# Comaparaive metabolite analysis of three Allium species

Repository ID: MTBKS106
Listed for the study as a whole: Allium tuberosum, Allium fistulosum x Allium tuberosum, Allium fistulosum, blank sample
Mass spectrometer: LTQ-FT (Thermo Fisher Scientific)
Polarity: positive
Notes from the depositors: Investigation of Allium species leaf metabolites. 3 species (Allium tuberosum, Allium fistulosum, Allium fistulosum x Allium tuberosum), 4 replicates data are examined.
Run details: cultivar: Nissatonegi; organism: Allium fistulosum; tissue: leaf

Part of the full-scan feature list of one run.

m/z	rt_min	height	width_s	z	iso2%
304.636	0.25	3.4e4	10	-	-
311.991	0.25	1.9e4	19	-	-
821.410	0.30	1.5e4	12	-	-
1116.561	0.30	1.1e4	16	-	-
313.992	0.35	2.8e4	23	-	-
553.254	0.35	1.8e4	16	-	-
820.154	0.35	1.5e4	15	-	-
236.184	0.38	4.5e4	18	-	-
309.986	0.42	9.6e3	26	-	-
829.876	0.45	1.4e4	32	-	-
1254.538	0.47	1.1e4	20	-	-
609.219	0.52	1.1e4	22	-	-
269.948	0.52	1.0e4	19	-	-
1335.876	0.55	1.1e4	29	-	-
821.399	0.57	1.9e4	31	-	-
1101.667	0.64	2.5e4	15	-	-
642.276	0.67	1.0e4	12	-	-
415.449	0.69	1.5e4	23	-	-
811.892	0.69	1.0e4	16	-	-
265.954	0.72	7.0e4	23	-	-
609.230	0.72	1.5e4	37	-	-
236.184	0.74	5.0e4	31	-	-
1102.670	0.74	1.7e4	15	-	-
820.406	0.79	1.1e4	21	-	-
311.002	0.86	8.2e4	7	-	-
267.952	0.86	6.8e4	9	-	-
821.411	0.89	1.0e4	10	-	-
541.282	0.91	1.6e4	38	-	-
307.994	0.94	2.5e4	22	1	-
609.313	0.94	2.5e4	20	-	-
553.588	0.94	1.5e4	29	-	-
1220.568	0.94	1.3e4	32	-	-
1361.208	0.94	1.2e4	22	-	-
1217.602	0.94	9.8e3	19	-	-
609.241	0.96	5.1e4	108	-	-
821.404	0.96	1.9e4	32	-	-
1254.540	0.96	1.4e4	10	-	-
810.304	0.96	1.1e4	50	-	-
570.316	0.96	9.5e3	19	-	-
267.952	1.01	4.8e4	9	-	-
609.219	1.01	1.0e4	41	-	-
820.154	1.11	1.4e4	6	-	-
830.896	1.13	1.8e4	29	-	-
553.253	1.13	1.4e4	44	-	-
265.954	1.15	5.7e4	7	-	-
1186.657	1.18	1.0e4	28	-	-
834.913	1.20	1.4e4	13	-	-
1104.713	1.23	1.1e4	28	-	-
1217.603	1.30	1.1e4	81	-	-
380.033	1.35	3.7e4	47	-	-
810.320	1.35	1.6e4	6	-	-
269.948	1.35	1.5e4	36	-	-
609.220	1.35	1.2e4	19	-	-
819.915	1.35	1.0e4	10	-	-
379.039	1.40	1.6e4	9	-	-
1220.572	1.42	9.9e3	16	-	-
548.270	1.47	1.5e4	22	-	-
540.940	1.47	1.2e4	26	-	-
265.955	1.50	5.5e4	10	-	-
821.902	1.52	1.3e4	15	2	-
311.001	1.57	7.7e4	23	1	43
235.178	1.57	3.4e4	49	-	-
609.221	1.57	1.2e4	20	-	-
236.184	1.62	5.2e4	25	-	-
379.039	1.62	1.6e4	40	-	-
810.955	1.64	4.7e4	18	-	-
609.312	1.64	3.9e4	20	-	-
547.937	1.64	2.9e4	23	3	-
811.941	1.64	2.3e4	19	-	-
820.154	1.64	1.9e4	12	-	-
821.401	1.64	1.9e4	16	-	-
811.457	1.64	1.8e4	19	-	-
811.887	1.64	1.6e4	25	-	-
814.991	1.64	1.6e4	23	-	-
812.920	1.64	1.6e4	12	-	-
810.514	1.64	1.3e4	16	-	-
1103.673	1.64	1.0e4	44	-	-
1219.522	1.64	9.9e3	15	-	-
610.244	1.67	9.5e3	61	-	-
313.992	1.72	2.9e4	70	-	-
553.931	1.72	2.6e4	41	-	-
607.266	1.72	1.6e4	106	-	-
820.657	1.72	1.3e4	7	-	-
611.300	1.72	1.1e4	116	-	-
540.614	1.74	7.3e4	16	-	-
380.033	1.74	3.6e4	88	-	-
312.998	1.74	3.2e4	61	-	-
415.450	1.74	2.7e4	20	-	-
534.940	1.74	1.9e4	9	-	-
553.254	1.74	1.8e4	36	3	-
810.320	1.74	1.5e4	64	-	-
810.303	1.74	1.4e4	42	2	-
1115.523	1.74	1.3e4	26	-	-
540.940	1.74	1.2e4	13	-	-
1361.210	1.74	9.7e3	17	-	-
1495.667	1.79	1.1e4	27	-	-
235.182	1.86	4.0e4	9	-	-
377.042	1.86	1.0e4	18	-	-
821.410	1.95	1.6e4	65	-	-
309.004	1.98	5.7e4	17	-	-
609.312	1.98	2.3e4	13	-	-
820.657	1.98	1.2e4	14	-	-
236.185	2.00	3.4e4	7	-	-
609.230	2.00	1.1e4	17	-	-
235.183	2.02	3.5e4	6	-	-
309.004	2.05	7.6e4	35	-	-
313.992	2.05	2.0e4	13	-	-
821.912	2.07	1.4e4	51	-	-
1081.560	2.07	1.1e4	10	-	-
236.184	2.12	4.6e4	7	-	-
311.991	2.12	1.5e4	23	-	-
313.992	2.14	2.0e4	10	-	-
571.330	2.17	1.7e4	20	-	-
1104.711	2.17	1.5e4	81	-	-
821.901	2.17	1.3e4	13	-	-
308.007	2.19	1.3e4	9	-	-
265.954	2.21	6.4e4	9	-	-
307.994	2.21	2.3e4	33	1	-
269.948	2.21	1.6e4	18	-	-
415.449	2.21	1.2e4	17	-	-
609.220	2.21	1.1e4	43	-	-
810.294	2.24	1.2e4	30	-	-
811.892	2.26	1.1e4	13	-	-
986.313	2.26	1.1e4	33	-	-
553.931	2.31	2.3e4	17	-	-
822.403	2.31	1.2e4	75	-	-
376.040	2.38	8.1e4	10	1	-
267.952	2.38	4.6e4	7	-	-
267.951	2.43	4.9e4	8	-	-
313.992	2.43	2.7e4	16	-	-
553.254	2.43	1.2e4	37	-	-
821.407	2.45	1.9e4	61	-	-
553.931	2.45	1.7e4	10	-	-
265.954	2.52	6.2e4	11	-	-
311.991	2.52	2.0e4	30	-	-
829.374	2.52	1.8e4	144	1	-
235.182	2.57	3.6e4	14	-	-
810.472	2.59	2.3e4	14	-	-
1253.537	2.59	2.2e4	47	-	-
579.271	2.59	2.2e4	34	-	-
821.399	2.59	1.8e4	14	-	-
811.875	2.59	1.6e4	11	-	-
1362.769	2.59	1.5e4	6	-	-
376.030	2.59	1.2e4	7	-	-
810.821	2.59	1.1e4	37	-	-
307.989	2.59	1.0e4	50	-	-
608.269	2.59	9.5e3	47	-	-
269.948	2.64	1.3e4	16	-	-
267.951	2.69	7.9e4	61	-	-
1101.667	2.69	3.0e4	123	-	-
415.198	2.69	2.7e4	10	-	-
415.449	2.69	2.4e4	28	-	-
547.937	2.69	2.3e4	31	3	-
553.932	2.69	2.1e4	31	-	-
607.266	2.69	1.9e4	118	-	-
534.939	2.69	1.3e4	11	-	-
309.988	2.69	1.2e4	23	-	-
811.891	2.69	1.2e4	23	-	-
810.500	2.69	1.0e4	21	-	-
810.284	2.69	9.5e3	37	-	-
313.992	2.71	3.0e4	31	-	-
819.420	2.71	2.6e4	13	-	-
379.039	2.71	1.7e4	47	-	-
821.901	2.71	1.7e4	43	-	-
830.895	2.71	1.5e4	75	-	-
553.254	2.71	1.5e4	20	3	-
812.921	2.71	1.3e4	30	-	-
571.330	2.71	1.1e4	38	-	-
1220.570	2.78	1.1e4	54	-	-
269.948	2.80	1.5e4	13	-	-
818.986	2.83	9.6e3	40	-	-
540.605	2.87	1.1e4	50	3	-
236.184	2.90	4.3e4	17	-	-
312.998	2.97	2.7e4	9	-	-
415.198	2.97	1.8e4	17	-	-
1114.522	2.97	1.4e4	27	-	-
1335.876	2.97	1.1e4	6	-	-
1217.601	2.97	9.7e3	16	-	-
379.039	2.99	1.5e4	11	-	-
307.994	3.04	2.2e4	14	-	-
1254.540	3.06	1.0e4	16	-	-
844.461	3.09	1.8e4	121	-	-
310.002	3.16	3.8e4	6	-	-
236.184	3.18	5.1e4	17	-	-
380.033	3.23	3.2e4	16	-	-
1080.223	3.23	1.5e4	45	-	-
830.378	3.23	1.1e4	18	-	-
553.931	3.25	2.2e4	28	-	-
609.219	3.25	1.1e4	41	-	-
235.183	3.30	3.2e4	7	-	-
1124.651	3.32	1.4e4	17	-	-
1101.732	3.35	1.5e4	27	-	-
312.998	3.37	2.6e4	14	-	-
311.999	3.37	1.8e4	23	-	-
1102.669	3.37	1.5e4	18	-	-
811.888	3.47	1.3e4	27	-	-
265.954	3.49	5.2e4	8	-	-
610.294	3.51	7.9e4	10	-	-
811.344	3.51	2.1e4	10	-	-
810.972	3.51	2.1e4	7	-	-
